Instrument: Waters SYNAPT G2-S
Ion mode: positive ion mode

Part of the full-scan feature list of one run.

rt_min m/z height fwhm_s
16.22 387.118 3.6e2 8
16.22 337.137 3.6e2 6
16.22 415.145 2.8e2 6
16.24 766.516 4.4e2 24
16.24 332.349 4.0e2 14
16.24 504.103 4.0e2 8
16.24 332.984 3.5e2 11
16.24 403.406 3.2e2 63
16.26 800.580 6.4e2 4
16.26 687.552 4.5e2 28
16.26 190.141 3.4e2 18
16.26 659.472 3.1e2 12
16.26 308.020 3.0e2 16
16.26 468.380 3.0e2 9
16.28 324.142 3.8e2 15
16.28 195.183 3.2e2 29
16.29 346.305 4.1e2 36
16.29 227.181 3.8e2 11
16.31 689.196 4.8e2 15
16.31 389.089 3.8e2 6
16.31 603.522 3.5e2 12
16.31 615.443 3.2e2 11
16.33 474.459 6.4e2 22
16.33 144.100 4.8e2 26
16.33 639.264 2.9e2 8
16.34 180.061 3.2e2 7
16.34 181.131 3.1e2 14
16.36 725.508 5.4e2 43
16.36 332.302 4.9e2 29
16.36 364.137 3.3e2 15
16.36 387.093 3.2e2 6
16.36 526.421 3.1e2 19
16.36 297.140 2.9e2 24
16.36 345.149 2.8e2 16
16.38 335.338 5.6e2 14
16.38 801.616 4.5e2 13
16.38 300.213 2.7e2 9
16.40 729.543 5.6e2 28
16.40 683.574 4.2e2 54
16.40 152.068 3.3e2 41
16.40 829.652 3.0e2 7
16.40 802.584 2.9e2 8
16.42 155.068 6.2e2 6
16.42 404.090 6.0e2 15
16.42 792.649 5.6e2 7
16.42 329.100 3.2e2 39
16.42 304.079 2.9e2 20
16.44 210.071 4.4e2 10
16.44 710.195 3.0e2 16
16.44 379.136 2.9e2 25
16.44 704.504 2.8e2 12
16.46 230.137 5.6e2 13
16.46 209.169 5.2e2 120
16.46 139.912 4.3e2 12
16.46 232.093 3.9e2 42
16.46 209.009 3.9e2 12
16.46 178.131 3.3e2 49
16.46 578.118 3.1e2 18
16.46 361.065 3.0e2 20
16.48 294.169 4.4e2 31
16.48 577.119 4.1e2 6
16.48 632.104 3.6e2 19
16.48 703.494 3.5e2 15
16.48 253.116 2.9e2 12
16.49 357.007 4.8e2 110
16.49 542.561 4.0e2 17
16.49 556.432 3.6e2 40
16.49 285.215 3.5e2 18
16.49 468.382 3.0e2 9
16.49 520.132 2.9e2 21
16.49 600.460 2.8e2 17
16.51 815.596 5.8e2 55
16.51 327.377 4.2e2 18
16.51 158.094 3.9e2 40
16.51 210.050 3.6e2 64
16.51 531.524 3.6e2 54
16.51 474.462 3.5e2 8
16.51 125.106 2.8e2 18
16.53 240.228 6.1e2 82
16.53 746.544 3.6e2 27
16.53 571.418 3.1e2 12
16.53 227.180 2.8e2 7
16.54 217.102 4.4e2 11
16.56 745.544 4.2e2 5
16.58 333.051 5.3e2 7
16.58 667.559 4.0e2 19
16.58 373.180 3.9e2 45
16.58 360.332 3.6e2 19
16.58 688.555 3.4e2 14
16.60 542.555 5.4e2 23
16.60 817.652 3.4e2 19
16.60 801.577 3.0e2 15
16.60 308.181 2.9e2 9
16.60 490.048 2.8e2 20
16.61 652.560 6.6e2 76
16.61 500.474 5.4e2 31
16.61 417.028 5.1e2 59
16.61 280.114 5.0e2 38
16.61 706.604 3.7e2 34
16.61 786.601 3.6e2 36
16.61 523.591 3.6e2 18
16.61 166.083 3.5e2 62
16.63 704.533 4.3e2 12
16.63 199.178 3.8e2 47
16.63 430.434 3.7e2 36
16.63 690.187 3.2e2 45
16.63 371.100 2.8e2 7
16.65 275.091 5.1e2 7
16.65 726.512 4.5e2 23
16.65 632.100 4.1e2 14
16.65 637.289 4.1e2 11
16.65 374.372 2.8e2 11
16.66 335.336 6.5e2 32
16.66 330.093 4.5e2 45
16.66 440.169 4.0e2 32
16.66 391.203 3.7e2 43
16.69 318.071 6.3e2 12
16.69 663.441 4.7e2 62
16.69 801.622 4.6e2 18
16.69 313.154 4.4e2 82
16.69 316.079 3.7e2 16
16.69 124.963 3.4e2 39
16.69 821.540 3.2e2 38
16.69 790.577 3.1e2 11
16.69 152.105 2.8e2 47
16.71 404.094 5.5e2 9
16.71 417.032 5.4e2 6
16.71 571.592 4.9e2 14
16.71 242.280 4.7e2 28
16.71 387.121 4.6e2 18
16.71 719.520 4.3e2 19
16.71 420.238 4.0e2 9
16.71 214.250 3.7e2 32
16.71 324.079 3.5e2 17
16.71 210.071 3.4e2 10
16.71 416.108 3.4e2 19
16.71 222.070 3.4e2 17
16.71 285.213 2.9e2 13
16.71 272.090 2.8e2 27
16.73 310.164 4.7e2 28
16.73 703.540 4.5e2 17
16.73 767.507 4.2e2 19
16.73 778.642 3.2e2 10
16.74 352.105 5.2e2 52
16.74 379.129 5.1e2 30
16.74 835.518 4.0e2 31
16.74 351.149 3.3e2 8
16.74 327.961 2.8e2 14
16.76 687.551 5.8e2 27
16.76 424.196 5.0e2 23
16.76 570.448 3.5e2 29
16.76 333.049 3.2e2 8
16.76 291.990 3.1e2 31
16.76 381.246 3.0e2 10
16.78 361.065 6.1e2 11
16.78 741.498 5.0e2 6
16.78 343.010 4.3e2 68
16.78 332.302 4.0e2 13
16.78 615.442 3.4e2 18
16.78 726.515 3.2e2 4
16.80 704.533 6.5e2 7
16.80 208.094 6.1e2 33
16.80 165.111 3.6e2 36
16.80 417.163 3.4e2 12
16.80 689.510 3.2e2 28
16.80 269.017 3.2e2 16
16.80 360.118 2.8e2 7
16.81 224.087 5.5e2 34
16.81 741.483 5.4e2 34
16.81 372.089 4.4e2 16
16.81 365.105 4.0e2 17
16.81 387.093 3.9e2 9
16.81 751.535 3.5e2 11
16.81 749.535 3.3e2 16
16.81 227.179 3.1e2 9
16.81 363.305 3.1e2 38
16.81 377.356 3.0e2 10
16.83 801.224 4.4e2 16
16.83 387.128 4.4e2 17
16.83 667.549 4.2e2 30
16.83 252.120 3.8e2 15
16.83 556.433 3.3e2 7
16.85 704.522 5.2e2 16
16.85 489.048 4.4e2 60
16.85 420.231 4.3e2 7
16.85 371.096 3.2e2 5
16.85 348.083 2.9e2 11
16.85 178.132 2.7e2 9
16.86 418.237 6.5e2 31
16.86 764.203 3.5e2 41
16.86 742.486 3.4e2 34
16.86 732.539 3.0e2 10
16.86 407.176 2.7e2 14
16.88 342.013 5.5e2 33
16.88 363.366 5.4e2 128
16.88 407.181 5.4e2 41
16.88 571.590 4.4e2 30
16.88 343.987 4.2e2 56
16.88 431.079 3.6e2 32
16.88 494.192 3.3e2 35
16.90 689.198 5.9e2 17
16.90 472.443 5.8e2 30
16.90 719.527 4.8e2 21
16.90 297.042 4.8e2 81
16.90 330.093 4.3e2 22
16.90 344.109 4.1e2 78
16.90 371.058 4.0e2 29
16.90 217.101 3.8e2 13
16.90 745.543 3.4e2 31
16.90 243.130 3.3e2 22
16.90 209.009 3.2e2 44
16.90 430.155 3.1e2 11
16.90 726.512 3.0e2 19
16.90 767.492 3.0e2 10
16.90 190.142 3.0e2 18
16.90 746.552 2.9e2 7
16.92 312.358 4.9e2 36
16.92 765.630 3.9e2 16
16.92 261.075 3.8e2 9
16.92 793.662 3.4e2 35
16.92 387.117 3.2e2 19
16.93 224.087 6.4e2 5
16.93 782.136 6.1e2 7
16.93 214.250 4.8e2 26
16.93 135.078 4.3e2 41
16.93 637.457 4.2e2 27
16.93 430.080 4.1e2 15
16.93 381.247 3.9e2 8
16.93 457.153 3.8e2 24
16.93 544.164 3.8e2 12
16.93 419.117 3.7e2 11
16.93 387.090 3.4e2 42
16.93 440.172 3.0e2 7
16.93 294.140 2.8e2 21
16.93 652.565 2.7e2 12
16.96 377.091 4.5e2 23
16.96 704.533 4.3e2 16
16.96 693.592 4.3e2 56
16.96 388.059 3.2e2 9
16.96 268.260 2.9e2 19
16.96 391.202 2.8e2 19
16.96 361.119 2.8e2 9
16.98 122.079 4.1e2 51
16.98 324.982 3.8e2 73
16.98 520.130 3.7e2 32
16.98 361.083 3.4e2 23
16.98 313.151 3.2e2 13
17.00 305.059 3.5e2 34
17.00 664.449 3.0e2 5
17.00 741.499 3.0e2 7
17.00 593.432 2.9e2 9
17.00 409.177 2.8e2 17
17.01 814.597 5.8e2 8
17.01 474.462 4.3e2 14
17.01 783.137 3.9e2 55
17.01 332.056 3.7e2 8
17.01 482.396 2.9e2 15
17.01 345.088 2.7e2 8
17.01 600.458 2.7e2 31
17.03 835.521 4.8e2 11
17.03 286.306 3.2e2 17
17.03 403.407 3.2e2 16
17.05 633.107 3.8e2 6
17.06 422.465 6.2e2 23
17.06 403.091 4.7e2 9
17.06 703.538 4.5e2 6
17.06 767.518 3.9e2 11
17.08 238.043 6.2e2 8
17.08 209.165 4.3e2 13
17.08 387.122 4.2e2 14
17.08 492.175 3.0e2 30
17.10 838.221 2.9e2 21
17.10 283.170 2.9e2 9
17.12 360.081 6.5e2 13
17.12 667.548 3.7e2 32
17.12 767.500 3.4e2 11
17.12 788.882 2.9e2 19
17.12 829.656 2.9e2 13
17.13 393.242 4.4e2 65
17.13 332.303 3.4e2 21
17.13 172.093 3.3e2 8
17.13 336.151 3.0e2 5
17.15 639.265 3.1e2 19
17.15 429.232 2.8e2 23
17.17 708.586 5.4e2 37
17.17 253.224 4.8e2 29
17.17 637.453 4.0e2 12
17.17 332.185 3.0e2 9
17.18 632.106 6.4e2 11
17.18 440.168 4.3e2 8
17.18 357.010 3.6e2 10
17.18 417.103 3.2e2 9
17.18 419.117 3.2e2 12
17.20 180.100 5.8e2 15
17.20 719.518 4.0e2 17
17.20 578.117 3.6e2 21
17.20 349.128 2.9e2 16
17.23 472.441 5.8e2 6
17.23 361.066 5.5e2 14
17.23 821.543 4.7e2 14
17.23 505.096 4.5e2 52
17.23 353.127 3.4e2 29
17.23 232.092 3.4e2 10
17.23 332.054 3.0e2 16
17.23 373.115 2.9e2 6
17.23 430.154 2.8e2 31
17.23 178.132 2.8e2 23
17.23 424.160 2.8e2 12
17.25 729.544 4.4e2 38
17.25 744.542 3.9e2 25
17.25 208.096 3.7e2 9
17.25 688.557 2.9e2 26
17.26 782.130 4.5e2 10
17.26 430.084 4.1e2 20
17.26 704.530 3.8e2 17
17.26 683.576 2.8e2 13
17.28 404.088 3.5e2 16
17.28 321.125 2.8e2 12
17.30 351.149 3.5e2 32
17.30 704.507 3.4e2 12
17.30 774.562 3.4e2 35
17.30 614.472 2.9e2 19
17.32 741.480 6.1e2 49
17.32 725.500 3.3e2 6
17.32 199.177 3.2e2 51
17.32 351.106 3.1e2 8
17.32 710.193 3.0e2 9
17.33 333.008 2.9e2 8
17.35 788.884 5.3e2 10
17.35 690.184 3.2e2 32
17.37 719.521 5.5e2 17
17.37 208.093 4.7e2 16
17.37 577.116 4.1e2 50
17.37 746.544 3.2e2 24
17.37 793.663 2.8e2 13
17.38 632.101 6.2e2 26
17.38 667.564 4.4e2 10
17.38 139.121 4.2e2 45
17.38 374.371 3.3e2 27
17.38 395.160 3.2e2 17
17.38 166.082 2.9e2 14
17.38 490.043 2.9e2 16
17.40 404.094 3.9e2 14
17.40 420.235 3.3e2 71
17.40 330.094 3.3e2 8
17.40 388.061 2.9e2 26
17.40 681.985 2.8e2 5
17.42 326.962 6.1e2 23
17.44 129.100 4.2e2 25
17.45 415.144 2.9e2 37
17.45 730.547 2.8e2 11
17.45 329.101 2.8e2 10
17.47 283.044 4.3e2 34
17.47 327.376 4.2e2 15
17.47 346.341 4.0e2 65
17.50 403.093 6.1e2 18
17.50 182.079 6.1e2 11
17.50 577.118 5.1e2 9
17.50 333.054 3.6e2 14
17.50 332.351 3.1e2 21
17.52 332.299 3.1e2 13
17.53 725.510 5.9e2 63
17.53 404.091 4.2e2 8
17.53 690.182 3.1e2 9
17.53 440.166 3.0e2 9
17.53 745.538 3.0e2 12
17.53 664.449 2.8e2 17
17.55 681.485 3.6e2 5
17.55 351.150 3.6e2 24
17.55 275.045 3.3e2 14
17.55 540.155 3.2e2 9
17.57 689.189 6.5e2 46
17.57 528.507 6.0e2 23
17.57 741.487 5.9e2 15
17.57 430.084 4.6e2 18
17.57 835.526 3.2e2 13
17.57 603.523 3.0e2 9
17.57 268.973 2.8e2 12
17.58 494.193 3.7e2 21
17.60 351.110 4.3e2 20
17.60 557.086 4.1e2 20
17.62 837.226 5.4e2 31
17.62 417.026 4.3e2 26
17.62 342.012 4.1e2 19
17.62 357.007 3.5e2 32
17.62 373.116 2.7e2 21
17.64 682.577 4.3e2 6
17.65 526.423 2.8e2 21
17.67 416.034 3.7e2 6
17.67 430.155 3.6e2 11
17.67 505.098 3.2e2 17
17.67 424.196 3.1e2 14
17.69 357.063 4.2e2 27
17.69 363.369 3.8e2 8
17.69 217.102 3.8e2 99
17.69 744.543 3.3e2 12
17.69 512.407 2.9e2 15
17.69 659.471 2.9e2 22
17.70 287.090 3.6e2 7
17.70 294.167 3.5e2 36
